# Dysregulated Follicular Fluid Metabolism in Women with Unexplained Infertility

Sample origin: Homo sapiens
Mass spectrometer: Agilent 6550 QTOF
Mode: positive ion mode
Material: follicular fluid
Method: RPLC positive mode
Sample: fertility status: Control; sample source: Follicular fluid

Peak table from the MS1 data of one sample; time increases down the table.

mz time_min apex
158.072 17.39 9.9e2
111.982 17.39 9.7e2
187.142 17.39 7.7e2
145.033 17.39 7.5e2
181.008 17.39 7.5e2
270.913 17.39 6.9e2
107.083 17.39 6.7e2
126.062 17.39 5.5e2
310.306 17.39 5.0e2
298.918 17.39 4.8e2
142.084 17.39 4.4e2
248.936 17.39 4.4e2
163.033 17.44 1.1e4
160.052 17.44 8.7e3
175.015 17.44 5.3e3
193.078 17.44 3.2e3
213.014 17.44 2.8e3
195.033 17.44 2.7e3
191.082 17.44 2.7e3
133.042 17.44 2.5e3
259.053 17.44 2.1e3
207.077 17.44 2.1e3
159.969 17.44 1.7e3
219.112 17.44 1.5e3
182.059 17.44 1.5e3
159.058 17.44 1.2e3
179.988 17.44 1.2e3
157.050 17.44 9.8e2
204.059 17.44 9.4e2
138.988 17.44 7.5e2
166.084 17.44 6.7e2
268.944 17.44 6.6e2
140.986 17.44 6.4e2
248.982 17.44 5.9e2
104.007 17.44 5.7e2
171.980 17.44 5.6e2
170.991 17.44 5.5e2
224.997 17.44 5.4e2
275.022 17.44 4.9e2
252.971 17.44 4.7e2
162.048 17.50 1.0e4
197.028 17.50 5.2e3
161.037 17.50 5.1e3
209.073 17.50 4.3e3
211.018 17.50 3.5e3
214.968 17.50 3.0e3
189.030 17.50 2.9e3
147.021 17.50 2.7e3
117.047 17.50 2.7e3
114.982 17.50 2.4e3
221.109 17.50 2.3e3
198.002 17.50 2.0e3
137.035 17.50 1.9e3
200.997 17.50 1.8e3
175.088 17.50 1.7e3
219.094 17.50 1.7e3
101.017 17.50 1.7e3
271.055 17.50 1.2e3
203.045 17.50 8.8e2
133.925 17.50 8.7e2
193.043 17.50 8.7e2
360.930 17.50 8.4e2
136.992 17.50 8.4e2
214.013 17.50 8.3e2
128.982 17.50 8.3e2
215.086 17.50 8.0e2
103.954 17.50 7.5e2
280.905 17.50 6.4e2
284.929 17.50 6.3e2
201.999 17.50 6.2e2
253.063 17.50 5.5e2
212.017 17.50 5.5e2
100.955 17.50 5.0e2
196.030 17.50 4.7e2
202.931 17.50 4.3e2
420.857 17.50 3.8e2
255.044 17.56 5.3e3
199.997 17.56 5.3e3
258.039 17.56 3.6e3
239.027 17.56 2.9e3
240.025 17.56 2.8e3
221.073 17.56 2.3e3
237.033 17.56 2.2e3
259.049 17.56 2.0e3
238.029 17.56 1.8e3
287.049 17.56 1.5e3
229.008 17.56 1.4e3
155.972 17.56 1.3e3
129.099 17.56 1.2e3
258.925 17.56 1.1e3
215.014 17.56 1.1e3
173.008 17.56 1.0e3
181.984 17.56 1.0e3
227.013 17.56 9.6e2
182.982 17.56 9.3e2
180.949 17.56 8.7e2
127.977 17.56 8.2e2
167.065 17.56 8.2e2
238.990 17.56 7.8e2
189.066 17.56 7.3e2
231.051 17.56 7.0e2
231.026 17.56 6.5e2
297.071 17.56 5.8e2
203.081 17.56 5.4e2
269.059 17.56 5.1e2
233.055 17.56 4.6e2
123.002 17.56 4.5e2
217.012 17.61 2.2e3
274.979 17.61 1.8e3
241.044 17.61 1.7e3
139.044 17.61 1.6e3
329.025 17.61 1.6e3
156.975 17.61 1.3e3
316.966 17.61 1.3e3
216.966 17.61 1.1e3
102.012 17.61 9.3e2
178.992 17.61 9.0e2
328.954 17.61 8.8e2
256.969 17.61 8.5e2
335.034 17.61 7.7e2
258.965 17.61 6.4e2
185.026 17.61 6.0e2
211.079 17.61 6.0e2
111.008 17.61 5.8e2
306.905 17.61 5.4e2
123.015 17.61 5.0e2
115.978 17.61 5.0e2
268.918 17.61 3.7e2
276.975 17.66 2.8e3
239.047 17.66 2.5e3
376.894 17.66 2.0e3
150.940 17.66 1.7e3
147.052 17.66 1.7e3
169.987 17.66 1.6e3
273.009 17.66 1.6e3
316.009 17.66 1.3e3
256.043 17.66 1.2e3
300.960 17.66 1.1e3
285.054 17.66 6.7e2
174.070 17.66 6.3e2
180.971 17.66 5.0e2
297.996 17.66 4.6e2
187.001 17.72 1.6e3
146.059 17.72 1.4e3
157.971 17.72 1.0e3
277.973 17.72 9.1e2
378.935 17.72 8.4e2
170.021 17.72 6.3e2
207.982 17.72 5.3e2
334.019 17.72 5.1e2
206.020 17.72 3.8e2
436.848 17.72 3.7e2
128.998 17.76 1.6e3
317.007 17.76 1.4e3
172.953 17.76 7.3e2
317.965 17.76 4.4e2
521.505 17.76 3.2e2
318.006 17.76 2.9e2
141.956 17.78 3.2e3
131.927 17.78 1.9e3
149.941 17.78 9.9e2
150.054 17.78 9.1e2
136.038 17.78 7.4e2
275.977 17.78 6.7e2
134.069 17.78 4.3e2
172.004 17.83 2.7e3
191.966 17.83 1.1e3
212.013 17.83 5.8e2
241.952 17.83 5.4e2
100.530 17.83 4.6e2
377.893 17.83 4.5e2
141.098 17.83 4.0e2
297.215 17.83 3.8e2
132.119 17.88 1.5e3
333.021 17.88 1.2e3
145.964 17.88 9.3e2
129.969 17.88 7.7e2
434.852 17.88 6.3e2
128.960 17.88 6.2e2
171.979 17.88 5.7e2
281.089 17.88 4.9e2
223.129 17.88 3.6e2
267.073 17.92 5.3e2
100.048 17.92 5.0e2
283.258 17.92 4.7e2
211.129 17.92 3.3e2
126.054 17.96 1.1e3
128.949 17.96 7.7e2
171.057 17.96 7.6e2
246.073 17.96 7.4e2
214.048 17.96 7.3e2
100.021 17.96 5.3e2
292.944 17.96 4.8e2
237.064 17.96 3.9e2
210.110 17.96 3.8e2
145.997 17.96 3.6e2
227.073 17.98 8.5e2
120.106 17.98 3.6e2
141.036 18.04 8.7e2
184.985 18.04 5.4e2
